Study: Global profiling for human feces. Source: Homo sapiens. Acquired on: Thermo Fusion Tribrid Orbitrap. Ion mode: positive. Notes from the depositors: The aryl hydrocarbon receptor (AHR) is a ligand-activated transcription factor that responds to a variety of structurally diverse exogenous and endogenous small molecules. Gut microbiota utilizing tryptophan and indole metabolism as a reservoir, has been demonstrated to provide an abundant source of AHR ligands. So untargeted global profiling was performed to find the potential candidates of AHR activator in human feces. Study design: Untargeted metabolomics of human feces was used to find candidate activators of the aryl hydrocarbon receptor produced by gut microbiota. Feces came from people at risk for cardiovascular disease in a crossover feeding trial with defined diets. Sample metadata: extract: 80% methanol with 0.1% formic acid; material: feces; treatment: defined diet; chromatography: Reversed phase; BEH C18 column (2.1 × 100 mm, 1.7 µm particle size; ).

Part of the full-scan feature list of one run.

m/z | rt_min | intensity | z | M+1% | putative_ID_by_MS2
178.2793 | 1.26 | 3.0e6 | - | - |
239.1389 | 1.26 | 3.0e6 | - | - |
128.1072 | 1.26 | 2.9e6 | - | - |
278.1236 | 1.26 | 2.9e6 | - | - |
226.1186 | 1.26 | 2.9e6 | - | - |
227.1026 | 1.26 | 2.8e6 | - | - |
127.0504 | 1.26 | 2.8e6 | - | - |
255.1338 | 1.26 | 2.8e6 | - | - |
229.1547 | 1.26 | 2.7e6 | - | - |
288.1189 | 1.26 | 2.7e6 | - | - |
302.1347 | 1.26 | 2.6e6 | - | - |
112.1123 | 1.26 | 2.6e6 | - | - |
222.1125 | 1.26 | 2.6e6 | - | - |
220.0968 | 1.26 | 2.5e6 | - | - |
258.1336 | 1.26 | 2.5e6 | - | - |
184.0969 | 1.26 | 2.5e6 | - | - |
200.1281 | 1.26 | 2.4e6 | - | - |
298.1285 | 1.26 | 2.4e6 | - | - |
253.1182 | 1.26 | 2.4e6 | - | - |
232.1543 | 1.26 | 2.4e6 | - | - |
228.1229 | 1.26 | 2.4e6 | - | - |
388.1600 | 1.26 | 2.3e6 | - | - |
213.1233 | 1.26 | 2.3e6 | - | - |
314.1234 | 1.26 | 2.3e6 | - | - |
270.1336 | 1.26 | 2.3e6 | 1 | 29 |
143.0704 | 1.26 | 2.3e6 | - | - |
246.1448 | 1.26 | 2.2e6 | - | - |
216.1231 | 1.28 | 1.2e7 | 1 | 10 |
200.1030 | 1.28 | 1.1e7 | - | - |
158.0925 | 1.28 | 1.0e7 | - | - |
214.1186 | 1.28 | 2.9e6 | - | - |
216.0979 | 1.30 | 2.4e6 | - | - |
182.0813 | 1.32 | 4.4e7 | 1 | 10 | Tyrosine, C9H11NO3 [M+H]+
165.0548 | 1.32 | 1.9e7 | - | - |
136.0759 | 1.32 | 1.6e7 | 1 | 9 |
162.0585 | 1.32 | 7.8e6 | - | - |
123.0443 | 1.32 | 7.3e6 | - | - |
186.1238 | 1.32 | 5.5e6 | - | - |
119.0494 | 1.32 | 4.6e6 | - | - |
95.0494 | 1.32 | 3.0e6 | - | - |
220.1193 | 1.34 | 5.8e7 | 1 | 10 | C10H14N5O+
145.0497 | 1.34 | 3.8e6 | 1 | 7 |
215.1027 | 1.34 | 3.2e6 | 1 | 7 |
164.1071 | 1.34 | 2.7e6 | - | - |
237.0870 | 1.34 | 2.7e6 | - | - |
124.0395 | 1.36 | 5.4e7 | - | - | C6H6NO2+
100.0760 | 1.36 | 2.0e7 | - | - |
166.0864 | 1.36 | 1.0e7 | 1 | 8 | C9H12NO2+
127.0392 | 1.36 | 8.0e6 | - | - | C6H7O3+
115.0504 | 1.38 | 9.6e6 | - | - | C4H7N2O2+
153.0409 | 1.38 | 6.9e6 | - | - |
260.1242 | 1.38 | 4.8e6 | - | - |
209.1286 | 1.38 | 3.9e6 | 1 | 13 |
194.1176 | 1.38 | 3.4e6 | - | - |
300.1442 | 1.38 | 3.2e6 | - | - |
203.1391 | 1.38 | 2.5e6 | - | - |
176.1283 | 1.40 | 2.9e7 | 1 | 9 |
174.1238 | 1.40 | 1.2e7 | 1 | 7 | C7H16N3O2+
167.0565 | 1.40 | 2.3e6 | - | - |
122.0967 | 1.42 | 2.6e7 | 1 | 8 | C8H12N+
137.0460 | 1.44 | 3.3e7 | 1 | 5 |
274.1074 | 1.44 | 5.7e6 | - | - | C15H16NO4+
196.0969 | 1.46 | 6.7e7 | 1 | 11 | C10H14NO3+
160.1333 | 1.46 | 9.3e6 | 1 | 9 | C8H18NO2+
142.0977 | 1.46 | 7.0e6 | - | - | C6H12N3O+
96.0447 | 1.46 | 2.7e6 | - | - |
254.1135 | 1.46 | 2.6e6 | - | - |
226.1074 | 1.48 | 9.3e6 | 1 | 11 | C11H16NO4+
234.1700 | 1.48 | 8.8e6 | 1 | 11 | C11H24NO4+
194.1176 | 1.48 | 6.8e6 | 1 | 11 |
244.1292 | 1.48 | 2.9e6 | - | - |
230.1136 | 1.50 | 1.7e7 | 1 | 10 |
159.1493 | 1.50 | 1.5e7 | 1 | 7 | C3:0 Cadaverine, C8H18N2O [M+H]+
182.0813 | 1.50 | 7.5e6 | 1 | 8 | Tyrosine, C9H11NO3 [M+H]+
189.1235 | 1.50 | 3.9e6 | 1 | 9 |
165.0547 | 1.50 | 2.9e6 | - | - |
212.1031 | 1.52 | 2.6e6 | - | - |
219.1341 | 1.54 | 5.0e6 | 1 | 10 |
164.1072 | 1.54 | 2.9e6 | - | - |
185.0922 | 1.54 | 2.3e6 | - | - |
132.1021 | 1.56 | 1.7e7 | 1 | 15 |
286.1399 | 1.56 | 3.7e6 | 1 | 11 |
224.1283 | 1.56 | 3.6e6 | 1 | 12 |
86.0968 | 1.59 | 4.8e7 | 1 | 5 | C5H12N+
184.0607 | 1.59 | 7.6e6 | 1 | 9 |
127.0505 | 1.59 | 6.1e6 | - | - | C5H7N2O2+
230.1026 | 1.59 | 2.2e6 | - | - |
86.0968 | 1.60 | 3.9e7 | 1 | 6 | C5H12N+
190.1440 | 1.60 | 2.2e7 | 1 | 9 | C9H20NO3+
100.0761 | 1.60 | 1.6e7 | - | - |
218.1389 | 1.60 | 8.6e6 | 1 | 10 | C10H20NO4+
270.1339 | 1.60 | 3.2e6 | 1 | 16 |
261.1447 | 1.60 | 3.1e6 | 1 | 11 |
86.0604 | 1.64 | 2.5e6 | - | - |
242.1136 | 1.66 | 4.1e6 | - | - | C10H16N3O4+
194.1177 | 1.66 | 3.5e6 | 1 | 9 | C11H16NO2+
160.0758 | 1.70 | 4.3e6 | 1 | 9 |
160.0970 | 1.70 | 3.4e6 | - | - | C7H14NO3+
186.0762 | 1.70 | 2.9e6 | 1 | 9 |
206.0846 | 1.70 | 2.7e6 | - | - |
132.1021 | 1.72 | 5.3e7 | 1 | 6 |
86.0967 | 1.72 | 4.1e7 | 1 | 5 | C5H12N+
170.0813 | 1.72 | 2.5e6 | - | - |
188.0918 | 1.72 | 2.5e6 | - | - |
217.1547 | 1.72 | 2.4e6 | 1 | 11 |
224.0918 | 1.72 | 2.3e6 | 1 | 15 |
229.1184 | 1.74 | 2.5e6 | 1 | 11 | C10H17N2O4+
188.1071 | 1.76 | 2.9e6 | 1 | 11 | C12H14NO+
100.0760 | 1.80 | 2.0e7 | - | - |
155.0817 | 1.80 | 3.8e6 | 1 | 7 | C7H11N2O2+
204.1020 | 1.86 | 8.7e6 | 1 | 13 | C12H14NO2+
127.0392 | 1.86 | 7.6e6 | 1 | 7 | C6H7O3+
87.0443 | 1.92 | 2.1e7 | 1 | 7 |
150.0915 | 1.92 | 2.5e6 | 1 | 8 | C9H12NO+
269.1133 | 1.92 | 2.4e6 | 1 | 12 |
115.0392 | 1.93 | 7.5e6 | 1 | 5 | C5H7O3+
130.0501 | 1.93 | 2.5e6 | - | - |
87.0444 | 1.95 | 3.0e7 | 1 | 5 |
128.0708 | 1.99 | 2.8e6 | - | - | C6H10NO2+
160.0759 | 1.99 | 2.3e6 | 1 | 8 |
167.0565 | 2.03 | 5.2e6 | 1 | 6 |
434.1893 | 2.03 | 3.9e6 | 1 | 17 |
100.0760 | 2.05 | 1.9e7 | - | - |
210.1126 | 2.05 | 3.7e6 | 1 | 11 | C11H16NO3+
162.0552 | 2.09 | 7.1e6 | 1 | 9 | C9H8NO2+
203.1392 | 2.09 | 3.5e6 | 1 | 11 | C9H19N2O3+
144.0480 | 2.09 | 2.7e6 | - | - |
100.0760 | 2.13 | 1.8e7 | - | - |
245.1609 | 2.13 | 2.5e6 | 1 | 9 | C4:0 N-Acyl Arginine, C10H20N4O3 [M+H]+
174.1490 | 2.15 | 3.7e6 | 1 | 8 |
100.0760 | 2.17 | 1.8e7 | - | - |
147.0476 | 2.19 | 2.7e6 | - | - | C6H11O2S+
210.1126 | 2.22 | 1.0e7 | 1 | 11 | C11H16NO3+
206.0846 | 2.22 | 3.5e6 | - | - | C8H16NO3S+
127.0504 | 2.24 | 3.5e6 | - | - |
217.1547 | 2.28 | 5.8e6 | 1 | 11 |
245.1496 | 2.28 | 4.3e6 | 1 | 12 | C11H21N2O4+
154.0500 | 2.28 | 2.3e6 | - | - |
178.1228 | 2.32 | 3.3e6 | 1 | 13 | C11H16NO+
227.1027 | 2.34 | 3.6e6 | 1 | 10 |
269.1497 | 2.36 | 9.6e6 | 1 | 15 |
100.0760 | 2.38 | 1.6e7 | - | - |
169.0973 | 2.38 | 2.3e6 | 1 | 10 |
166.0864 | 2.42 | 5.1e7 | 1 | 10 | Phenylalanine, C9H11NO2 [M+H]+
173.1650 | 2.42 | 1.0e7 | 1 | 10 | C9H21N2O+
103.0545 | 2.42 | 4.6e6 | 1 | 9 |
120.0811 | 2.44 | 5.1e7 | 1 | 8 |
100.0760 | 2.46 | 1.2e8 | 1 | 5 |
100.0760 | 2.49 | 1.1e8 | 1 | 6 |
162.0551 | 2.55 | 7.2e6 | 1 | 9 |
208.0605 | 2.55 | 7.2e6 | 1 | 10 | C10H10NO4+
210.1126 | 2.55 | 3.0e6 | - | - | C11H16NO3+
158.0814 | 2.59 | 3.5e6 | 1 | 8 | C7H12NO3+
203.1392 | 2.61 | 3.0e6 | 1 | 10 |
244.0969 | 2.61 | 2.7e6 | 1 | 11 | C14H14NO3+
120.0810 | 2.65 | 8.0e6 | 1 | 7 | C8H10N+
166.0864 | 2.65 | 7.6e6 | 1 | 9 | Phenylalanine, C9H11NO2 [M+H]+
196.0970 | 2.65 | 2.9e6 | 1 | 11 | C10H14NO3+
220.1181 | 2.67 | 8.3e6 | 1 | 8 | pantothenic acid, C9H17NO5 [M+H]+
277.0821 | 2.67 | 2.4e6 | 1 | 16 | C13H13N2O5+
100.0760 | 2.69 | 4.2e7 | - | - |
233.1497 | 2.69 | 3.4e6 | 1 | 12 |
274.1075 | 2.69 | 2.8e6 | 1 | 16 |
174.0916 | 2.73 | 8.2e6 | 1 | 11 | C11H12NO+
236.1031 | 2.75 | 9.2e6 | 1 | 11 | C11H14N3O3+
228.1233 | 2.75 | 4.7e6 | 1 | 13 |
195.1229 | 2.75 | 2.3e6 | - | - |
230.1177 | 2.77 | 6.2e6 | 1 | 14 | C14H16NO2+
248.1144 | 2.79 | 2.5e6 | - | - |
226.1076 | 2.81 | 6.8e6 | 1 | 11 | C11H16NO4+
168.0658 | 2.83 | 2.4e6 | - | - | C8H10NO3+
144.1021 | 2.85 | 2.9e6 | 1 | 7 |
237.1235 | 2.89 | 2.9e6 | 1 | 12 |
203.1392 | 2.89 | 2.7e6 | - | - |
146.0602 | 2.91 | 1.2e7 | 1 | 9 | C9H8NO+
289.1759 | 2.91 | 4.1e6 | - | - | C13H25N2O5+
233.1497 | 2.91 | 3.2e6 | - | - |
100.0760 | 2.98 | 1.7e7 | - | - |
265.1548 | 2.98 | 6.0e6 | 1 | 14 | C14H21N2O3+
200.0918 | 3.02 | 4.1e6 | 1 | 10 |
231.1703 | 3.07 | 4.4e6 | 1 | 12 |
181.0721 | 3.07 | 2.6e6 | - | - |
282.1336 | 3.09 | 7.8e6 | 1 | 15 | C14H20NO5+
283.1653 | 3.11 | 1.4e7 | 1 | 15 | C14H23N2O4+
311.1602 | 3.13 | 2.5e6 | 1 | 17 | C15H23N2O5+
115.0756 | 3.15 | 2.7e7 | 1 | 7 | C6H11O2+
100.0760 | 3.15 | 1.9e7 | - | - |
97.0651 | 3.15 | 3.4e6 | 1 | 6 | C6H9O+
271.0813 | 3.19 | 2.3e6 | 1 | 12 | C12H15O7+
146.0602 | 3.19 | 2.3e6 | 1 | 9 | C9H8NO+
188.0708 | 3.21 | 1.2e7 | 1 | 11 |
205.0973 | 3.21 | 4.5e6 | 1 | 11 | Tryptophan, C11H12N2O2 [M+H]+
226.1187 | 3.25 | 2.9e6 | 1 | 10 | C10H16N3O3+
237.1598 | 3.25 | 2.8e6 | 1 | 15 | C13H21N2O2+
274.1286 | 3.25 | 2.4e6 | - | - | C12H20NO6+
100.0760 | 3.37 | 1.8e7 | - | - |
211.0827 | 3.37 | 6.7e6 | 1 | 8 | C8H11N4O3+
231.1704 | 3.39 | 9.8e6 | 1 | 12 |
239.1490 | 3.39 | 3.5e6 | - | - |
114.0916 | 3.49 | 3.1e6 | - | - |
325.1759 | 3.57 | 9.4e6 | 1 | 16 | C16H25N2O5+
313.1396 | 3.60 | 4.7e6 | 1 | 13 |
299.1716 | 3.60 | 2.8e6 | 1 | 13 |
158.1178 | 3.62 | 8.2e6 | 1 | 9 | C8H16NO2+
140.1072 | 3.62 | 3.2e6 | - | - |
187.1806 | 3.64 | 2.6e6 | 1 | 10 | C10H23N2O+
271.1654 | 3.66 | 5.4e6 | - | - |
295.1653 | 3.68 | 1.0e7 | 1 | 16 |
231.1704 | 3.76 | 2.8e6 | 1 | 12 |
233.1285 | 3.76 | 2.5e6 | - | - |
223.1079 | 3.80 | 3.4e6 | 1 | 11 | C11H15N2O3+
208.0605 | 3.84 | 4.1e7 | 1 | 10 | C10H10NO4+
162.0551 | 3.84 | 4.0e7 | 1 | 10 |
190.0500 | 3.84 | 6.9e6 | 1 | 10 |
297.1810 | 3.88 | 2.9e6 | 1 | 16 | C15H25N2O4+
210.1126 | 3.90 | 4.1e6 | 1 | 12 | C11H16NO3+
174.1126 | 3.94 | 1.1e7 | 1 | 9 | C8H16NO3+
156.1021 | 3.98 | 3.9e7 | 1 | 8 |
195.0878 | 4.00 | 2.3e6 | 1 | 9 |
156.1021 | 4.02 | 3.5e7 | 1 | 10 | C8H14NO2+
311.1603 | 4.06 | 5.8e6 | 1 | 16 |
217.0972 | 4.10 | 9.2e6 | 1 | 11 |
144.0810 | 4.10 | 6.3e6 | 1 | 9 |
208.0605 | 4.12 | 6.2e6 | 1 | 11 | C10H10NO4+
162.0551 | 4.12 | 6.1e6 | 1 | 9 | C9H8NO2+
191.1544 | 4.12 | 3.2e6 | 1 | 11 | C12H19N2+
188.1071 | 4.14 | 3.6e6 | 1 | 12 | C12H14NO+
245.1861 | 4.16 | 3.7e6 | 1 | 12 |
100.0760 | 4.18 | 1.3e7 | - | - |
125.0599 | 4.18 | 2.6e6 | 1 | 7 | C7H9O2+
97.0651 | 4.18 | 2.5e6 | 1 | 5 |
309.1809 | 4.18 | 2.4e6 | 1 | 19 |
256.1908 | 4.23 | 2.9e6 | 1 | 15 | C14H26NO3+
130.1593 | 4.27 | 2.1e7 | 1 | 8 |
325.1759 | 4.29 | 3.3e6 | 1 | 21 |
185.1286 | 4.31 | 3.1e6 | 1 | 9 | C9H17N2O2+
100.0760 | 4.35 | 1.4e7 | - | - |
231.1129 | 4.36 | 2.2e7 | 1 | 14 | Tetrahydroharman-3-carboxylic acid, C13H14N2O2 [M+H]+
158.0966 | 4.36 | 5.7e6 | 1 | 11 |
214.0863 | 4.36 | 3.9e6 | 1 | 13 | C13H12NO2+
180.1020 | 4.42 | 2.7e6 | 1 | 10 | C10H14NO2+
245.1860 | 4.49 | 4.4e6 | 1 | 12 |
296.2143 | 4.63 | 1.4e7 | 2 | 36 |
231.1128 | 4.69 | 1.0e7 | 1 | 14 | Tetrahydroharman-3-carboxylic acid, C13H14N2O2 [M+H]+
158.0965 | 4.69 | 3.0e6 | 1 | 10 | C11H12N+
158.1177 | 4.76 | 3.8e6 | 1 | 7 | C8H16NO2+
275.1390 | 4.76 | 2.4e6 | 1 | 17 | C15H19N2O3+
210.1125 | 4.84 | 3.1e6 | 1 | 12 | C11H16NO3+
269.1748 | 4.88 | 7.7e6 | 1 | 15 | C15H25O4+
388.2542 | 4.92 | 3.3e6 | 1 | 18 |
214.0475 | 4.92 | 2.7e6 | 1 | 10 |
371.2277 | 4.92 | 2.2e6 | 1 | 17 |
146.0602 | 4.94 | 1.6e8 | 1 | 0 | C9H8NO+
192.0656 | 4.94 | 9.2e7 | 1 | 11 | C10H10NO3+
174.0551 | 4.94 | 2.4e7 | 1 | 10 | C10H8NO2+
147.0635 | 4.94 | 1.5e7 | 1 | 4 |
128.0497 | 4.94 | 3.3e6 | - | - |
245.1860 | 4.96 | 2.6e6 | 1 | 11 |
146.0603 | 4.98 | 6.8e7 | 1 | 0 | C9H8NO+
302.1961 | 5.04 | 3.2e6 | 1 | 13 |
277.6523 | 5.06 | 3.2e6 | 2 | 30 |
472.2754 | 5.12 | 3.1e6 | 1 | 21 | C20H42NO11+
258.2064 | 5.19 | 3.3e6 | 1 | 16 | C14H28NO3+
146.0602 | 5.23 | 2.3e7 | 1 | 10 |
192.0656 | 5.23 | 1.3e7 | 1 | 12 | C10H10NO3+
100.0759 | 5.23 | 1.3e7 | - | - |
174.0551 | 5.23 | 3.4e6 | 1 | 9 | C10H8NO2+
121.1014 | 5.29 | 7.1e6 | 1 | 9 |
227.1279 | 5.29 | 4.5e6 | 1 | 12 | C12H19O4+
191.1068 | 5.29 | 4.5e6 | 1 | 12 | C12H15O2+
163.1119 | 5.29 | 3.7e6 | 1 | 11 |
209.1173 | 5.29 | 2.6e6 | 1 | 13 |
432.2805 | 5.31 | 7.2e6 | 1 | 20 |
415.2539 | 5.31 | 3.1e6 | 1 | 18 | C18H38O10 [M+H]+
134.0601 | 5.37 | 1.3e7 | - | - |
134.0602 | 5.41 | 4.7e7 | 1 | 9 |
100.0760 | 5.43 | 1.1e7 | - | - |
135.1170 | 5.47 | 6.0e6 | 1 | 10 |
516.3018 | 5.47 | 2.9e6 | 1 | 23 |
179.1068 | 5.47 | 2.8e6 | 1 | 10 | C11H15O2+
100.0760 | 5.49 | 1.1e7 | - | - |
100.0759 | 5.57 | 1.2e7 | - | - |
211.1329 | 5.59 | 2.8e6 | 1 | 11 | Jasmonic acid, C12H18O3 [M+H]+
269.1747 | 5.60 | 2.5e6 | 1 | 15 | C15H25O4+
196.0968 | 5.63 | 3.1e6 | 1 | 10 | C10H14NO3+
476.3065 | 5.64 | 1.1e7 | 1 | 22 |
459.2799 | 5.64 | 4.2e6 | 1 | 22 | C20H42O11 [M+H]+
186.1125 | 5.70 | 7.1e6 | 1 | 9 | C9H16NO3+
560.3280 | 5.78 | 3.4e6 | 1 | 29 | C24H50NO13+
124.0395 | 5.80 | 3.8e6 | - | - | C6H6NO2+
100.0759 | 5.82 | 1.2e7 | - | - |
164.0707 | 5.89 | 6.0e6 | 1 | 8 | C9H10NO2+
182.0812 | 5.89 | 4.0e6 | 1 | 10 | C9H12NO3+
325.1757 | 5.89 | 3.1e6 | 1 | 19 |
520.3329 | 5.95 | 1.8e7 | 1 | 23 | undecaethylene glycol, C22H46O12 [M+NH4]+
503.3064 | 5.95 | 4.9e6 | 1 | 23 | undecaethylene glycol, C22H46O12 [M+H]+
100.0760 | 6.03 | 1.2e7 | - | - |
604.3542 | 6.08 | 2.9e6 | 1 | 27 | C26H54NO14+
325.1758 | 6.12 | 7.7e6 | 1 | 16 | C16H25N2O5+
307.1652 | 6.18 | 2.7e6 | 1 | 17 |
564.3592 | 6.22 | 8.4e6 | 1 | 27 | C24H54NO13+
547.3327 | 6.22 | 3.2e6 | - | - |
295.0965 | 6.24 | 2.4e6 | 1 | 17 | C18H15O4+
333.2012 | 6.30 | 9.1e6 | 2 | 33 |
341.7144 | 6.30 | 3.2e6 | 2 | 31 |
100.0759 | 6.32 | 1.2e7 | - | - |
316.1804 | 6.32 | 6.2e6 | 2 | 29 |
100.0759 | 6.39 | 1.1e7 | - | - |
296.1829 | 6.47 | 6.1e6 | 2 | 30 |
608.3855 | 6.47 | 5.4e6 | 1 | 28 | C26H58NO14+
355.2144 | 6.49 | 2.4e7 | 2 | 34 |
363.7276 | 6.51 | 1.2e7 | 2 | 36 |
164.0707 | 6.51 | 1.0e7 | 1 | 9 | C9H10NO2+
182.0813 | 6.51 | 5.8e6 | - | - | C9H12NO3+
140.1072 | 6.51 | 3.1e6 | 1 | 8 |
372.2410 | 6.51 | 2.9e6 | 2 | 34 |
338.1934 | 6.55 | 1.7e7 | 2 | 34 |
346.7067 | 6.55 | 1.1e7 | 2 | 35 |
281.1173 | 6.55 | 5.0e6 | 1 | 18 | C18H17O3+
309.1809 | 6.59 | 4.0e6 | 1 | 15 |
136.0759 | 6.61 | 2.5e6 | 1 | 8 |
100.0759 | 6.65 | 1.1e7 | - | - |
326.7092 | 6.69 | 8.1e6 | 2 | 31 |
652.4120 | 6.69 | 2.2e6 | 1 | 30 |
377.2275 | 6.71 | 2.8e7 | 2 | 36 |
385.7407 | 6.71 | 1.9e7 | 2 | 38 |
318.1959 | 6.71 | 1.7e7 | 2 | 32 |
194.1176 | 6.71 | 6.9e6 | 1 | 11 | C11H16NO2+
394.2540 | 6.71 | 5.9e6 | 2 | 34 |
355.2143 | 6.71 | 2.8e6 | 2 | 33 |
388.2184 | 6.71 | 2.3e6 | 2 | 35 |
368.7198 | 6.77 | 1.6e7 | 2 | 38 |
360.2065 | 6.77 | 1.5e7 | 2 | 35 |
377.2329 | 6.77 | 4.9e6 | 2 | 35 |
176.0707 | 6.79 | 3.9e6 | 1 | 10 | C10H10NO2+
130.0653 | 6.79 | 2.7e6 | 1 | 10 |
125.0963 | 6.83 | 4.1e6 | 1 | 7 | C8H13O+
171.1017 | 6.83 | 3.5e6 | 1 | 10 | C9H15O3+
100.0759 | 6.85 | 1.1e7 | - | - |
295.0966 | 6.85 | 4.4e6 | 1 | 20 | C18H15O4+
348.1442 | 6.85 | 3.4e6 | 1 | 20 |
313.1071 | 6.85 | 2.2e6 | 1 | 18 |
399.2407 | 6.89 | 2.6e7 | 2 | 39 |
407.7539 | 6.89 | 2.6e7 | 2 | 41 |
416.2672 | 6.89 | 9.9e6 | 2 | 39 |
377.2276 | 6.89 | 3.1e6 | 2 | 35 |
340.2091 | 6.91 | 1.8e7 | 2 | 32 |
348.7223 | 6.91 | 1.5e7 | 2 | 34 |
357.2356 | 6.91 | 4.8e6 | 2 | 36 |
318.1960 | 6.91 | 2.2e6 | 2 | 25 |
390.7328 | 6.98 | 1.4e7 | 2 | 38 |
382.2196 | 6.98 | 1.0e7 | 2 | 39 |
100.0760 | 6.98 | 9.3e6 | - | - |
100.0759 | 7.02 | 1.0e7 | - | - |
309.1808 | 7.04 | 2.8e6 | 1 | 17 |
429.7667 | 7.06 | 3.3e7 | 2 | 41 |
421.2535 | 7.06 | 2.8e7 | 2 | 41 |
438.2800 | 7.06 | 1.5e7 | 2 | 42 |
211.1328 | 7.06 | 3.4e6 | 1 | 11 | C12H19O3+
229.1434 | 7.06 | 3.1e6 | 1 | 13 |
432.2445 | 7.06 | 2.6e6 | 2 | 42 |
399.2405 | 7.08 | 4.0e6 | 2 | 34 |
407.7539 | 7.08 | 3.7e6 | 2 | 37 |
100.0760 | 7.10 | 9.5e6 | - | - |
370.7354 | 7.12 | 1.6e7 | 2 | 36 |
362.2221 | 7.12 | 1.2e7 | 2 | 35 |
379.2487 | 7.12 | 7.6e6 | 2 | 36 |
340.2090 | 7.12 | 2.6e6 | 2 | 34 |
412.7461 | 7.16 | 1.3e7 | 2 | 39 |
421.2594 | 7.16 | 8.7e6 | 2 | 41 |
404.2328 | 7.16 | 7.0e6 | 2 | 40 |
390.7330 | 7.18 | 2.5e6 | 2 | 37 |
100.0760 | 7.20 | 9.6e6 | - | - |
451.7801 | 7.22 | 2.5e7 | 2 | 45 |
443.2670 | 7.22 | 1.8e7 | 2 | 43 |
460.2934 | 7.22 | 1.4e7 | 2 | 44 |
429.7671 | 7.27 | 4.7e6 | 2 | 42 |
421.2535 | 7.27 | 3.5e6 | 2 | 40 |
438.2804 | 7.27 | 2.5e6 | 2 | 42 |
392.7486 | 7.31 | 1.0e7 | 2 | 36 |
401.2620 | 7.31 | 6.1e6 | 2 | 37 |
384.2354 | 7.31 | 5.9e6 | 2 | 37 |
229.0496 | 7.35 | 1.2e7 | 1 | 14 |
434.7592 | 7.35 | 1.1e7 | 2 | 41 |
443.2727 | 7.35 | 9.4e6 | 2 | 41 |
426.2459 | 7.35 | 5.6e6 | 2 | 42 |
637.3238 | 7.35 | 2.3e6 | 1 | 36 |
164.0707 | 7.37 | 3.8e6 | 1 | 8 | C9H10NO2+
473.7932 | 7.39 | 2.4e7 | 2 | 45 |
482.3064 | 7.39 | 1.6e7 | 2 | 46 |
465.2800 | 7.39 | 1.5e7 | 2 | 47 |
315.1226 | 7.39 | 2.5e6 | 1 | 19 |
451.7801 | 7.43 | 4.4e6 | 2 | 44 |
460.2934 | 7.43 | 2.7e6 | 2 | 45 |
443.2666 | 7.43 | 2.6e6 | 2 | 44 |
373.1281 | 7.45 | 4.3e6 | 1 | 22 |
408.1653 | 7.45 | 2.7e6 | 1 | 21 |
414.7616 | 7.49 | 7.6e6 | 2 | 40 |
423.2748 | 7.49 | 5.8e6 | 2 | 41 |
406.2484 | 7.49 | 4.2e6 | 2 | 40 |
